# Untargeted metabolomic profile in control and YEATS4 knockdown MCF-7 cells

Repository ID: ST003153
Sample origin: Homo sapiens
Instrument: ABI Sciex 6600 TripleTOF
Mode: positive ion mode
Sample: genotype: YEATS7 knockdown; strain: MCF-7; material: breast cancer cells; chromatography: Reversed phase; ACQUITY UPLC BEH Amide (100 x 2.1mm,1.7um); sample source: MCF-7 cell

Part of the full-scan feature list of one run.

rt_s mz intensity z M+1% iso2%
479 771.400 2.8e3 - - -
479 698.418 2.5e3 - - -
479 932.511 2.3e3 - - -
479 798.033 2.2e3 - - -
479 158.956 2.1e3 - - -
479 234.915 2.0e3 - - -
479 325.053 1.8e3 - - -
479 177.963 1.3e3 - - -
480 779.758 7.3e3 - - -
480 1110.340 7.0e3 - - -
480 1113.627 3.1e3 - - -
480 225.215 2.8e3 - - -
480 978.392 2.7e3 - - -
480 509.026 2.3e3 - - -
480 925.275 2.1e3 - - -
480 924.878 1.7e3 - - -
480 652.670 1.7e3 - - -
480 925.678 1.6e3 - - -
480 611.123 1.4e3 - - -
480 863.929 1.3e4 - - -
480 972.045 9.7e3 - - -
480 777.536 9.1e3 - - -
480 971.297 8.8e3 1 47 -
480 972.174 7.9e3 - - -
480 706.942 7.4e3 - - -
480 258.119 7.3e3 - - -
480 974.546 6.8e3 - - -
480 1110.189 6.7e3 - - -
480 974.170 6.1e3 - - -
480 866.258 5.4e3 - - -
480 1110.053 4.7e3 - - -
480 286.100 4.6e3 - - -
480 707.123 4.0e3 - - -
480 974.670 3.3e3 - - -
480 1110.911 2.9e3 - - -
480 400.164 1.7e3 - - -
480 298.108 1.7e3 - - -
480 176.966 1.7e3 - - -
480 250.104 1.4e3 - - -
480 1109.897 1.4e3 - - -
